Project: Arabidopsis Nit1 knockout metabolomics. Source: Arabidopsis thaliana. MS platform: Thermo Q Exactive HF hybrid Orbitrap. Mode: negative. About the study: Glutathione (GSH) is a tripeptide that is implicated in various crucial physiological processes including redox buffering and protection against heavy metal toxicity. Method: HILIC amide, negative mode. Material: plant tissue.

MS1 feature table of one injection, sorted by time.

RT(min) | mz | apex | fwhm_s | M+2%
4.37 | 289.703 | 3.1e5 | 4 | -
4.37 | 258.830 | 2.5e5 | 5 | -
4.37 | 281.944 | 2.4e5 | 3 | -
4.37 | 221.019 | 2.2e5 | 3 | -
4.37 | 272.922 | 2.2e5 | 4 | -
4.38 | 339.093 | 9.5e5 | 22 | -
4.38 | 220.767 | 6.8e5 | 5 | -
4.38 | 325.078 | 3.9e5 | 13 | -
4.38 | 270.863 | 3.3e5 | 4 | -
4.38 | 399.806 | 3.2e5 | 5 | -
4.38 | 272.859 | 2.9e5 | 4 | -
4.38 | 399.094 | 2.5e5 | 5 | -
4.38 | 209.034 | 2.1e5 | 4 | -
4.38 | 226.761 | 3.3e5 | 5 | -
4.39 | 306.047 | 8.7e5 | 24 | -
4.39 | 243.755 | 2.8e5 | 4 | -
4.40 | 147.065 | 2.0e6 | 16 | -
4.40 | 178.815 | 9.0e5 | 6 | -
4.40 | 119.049 | 4.1e5 | 5 | -
4.40 | 295.104 | 3.6e5 | 3 | -
4.40 | 172.968 | 3.6e5 | 1 | -
4.40 | 353.110 | 2.7e5 | 10 | -
4.40 | 226.932 | 2.3e5 | 8 | -
4.41 | 176.817 | 5.9e5 | 5 | -
4.41 | 180.812 | 4.1e5 | 5 | -
4.41 | 399.057 | 2.9e5 | 6 | -
4.41 | 91.002 | 1.9e6 | 2 | -
4.41 | 345.119 | 9.6e5 | 5 | -
4.43 | 173.051 | 2.2e5 | 5 | -
4.44 | 83.013 | 1.3e6 | 4 | -
4.44 | 133.050 | 6.1e5 | 13 | -
4.44 | 254.090 | 2.2e5 | 7 | -
4.44 | 200.020 | 2.3e5 | 15 | -
4.45 | 87.008 | 1.1e6 | 5 | -
4.45 | 89.023 | 1.0e6 | 10 | -
4.45 | 226.936 | 2.6e5 | 5 | -
4.45 | 253.943 | 2.6e5 | 4 | -
4.45 | 149.045 | 2.3e5 | 11 | -
4.46 | 146.965 | 4.3e5 | 5 | -
4.46 | 272.026 | 3.0e5 | 16 | -
4.47 | 117.018 | 2.2e6 | 5 | -
4.47 | 254.028 | 2.2e5 | 10 | -
4.48 | 134.046 | 1.5e6 | 6 | -
4.48 | 584.199 | 2.5e5 | 6 | -
4.50 | 85.028 | 1.8e6 | 3 | -
4.50 | 132.867 | 1.2e6 | 6 | -
4.50 | 521.203 | 6.8e5 | 5 | 5
4.50 | 317.882 | 3.8e5 | 13 | -
4.50 | 567.209 | 2.1e5 | 8 | -
4.50 | 160.841 | 2.5e6 | 14 | -
4.50 | 162.838 | 2.3e6 | 9 | -
4.50 | 100.003 | 1.4e6 | 4 | -
4.50 | 72.992 | 9.6e5 | 13 | -
4.50 | 353.859 | 7.0e5 | 13 | -
4.50 | 351.862 | 6.8e5 | 14 | -
4.50 | 315.885 | 6.7e5 | 14 | -
4.50 | 164.835 | 6.5e5 | 14 | -
4.51 | 160.061 | 8.7e5 | 4 | -
4.52 | 83.013 | 9.0e5 | 5 | -
4.53 | 197.807 | 1.2e6 | 13 | -
4.53 | 142.050 | 7.3e5 | 4 | -
4.54 | 133.050 | 6.5e5 | 13 | -
4.54 | 199.805 | 5.6e5 | 13 | -
4.54 | 114.019 | 4.7e5 | 2 | -
4.54 | 195.033 | 3.5e5 | 17 | -
4.54 | 216.877 | 4.7e5 | 13 | -
4.55 | 168.886 | 2.4e5 | 11 | -
4.56 | 132.867 | 1.4e6 | 8 | -
4.56 | 195.810 | 1.0e6 | 12 | -
4.56 | 102.948 | 3.6e5 | 17 | -
4.56 | 162.939 | 3.1e5 | 10 | -
4.57 | 189.858 | 1.5e6 | 13 | -
4.57 | 190.928 | 1.2e6 | 18 | -
4.57 | 146.965 | 5.6e5 | 9 | -
4.57 | 192.899 | 2.3e5 | 14 | -
4.58 | 117.018 | 9.8e5 | 3 | -
4.59 | 112.987 | 3.1e6 | 5 | -
4.59 | 100.003 | 1.1e6 | 2 | -
4.59 | 191.855 | 2.7e5 | 13 | -
4.60 | 146.938 | 1.1e6 | 19 | -
4.61 | 187.860 | 2.5e6 | 14 | -
4.61 | 91.002 | 2.0e6 | 5 | -
4.61 | 101.023 | 6.7e5 | 3 | -
4.61 | 323.099 | 5.3e5 | 6 | -
4.61 | 141.867 | 2.9e5 | 13 | -
4.61 | 263.016 | 2.7e5 | 16 | -
4.61 | 128.959 | 2.6e5 | 20 | -
4.62 | 214.880 | 1.5e6 | 13 | -
4.62 | 241.899 | 5.0e5 | 13 | -
4.62 | 211.028 | 2.8e5 | 3 | -
4.63 | 167.055 | 1.1e6 | 3 | -
4.64 | 100.003 | 1.3e6 | 16 | -
4.64 | 311.135 | 7.4e5 | 7 | -
4.64 | 322.093 | 4.5e5 | 9 | -
4.64 | 220.061 | 3.7e5 | 7 | -
4.66 | 226.936 | 6.1e5 | 2 | -
4.67 | 83.013 | 2.7e6 | 3 | -
4.67 | 134.864 | 1.2e6 | 18 | -
4.67 | 72.992 | 1.0e6 | 16 | -
4.67 | 100.932 | 7.0e5 | 10 | -
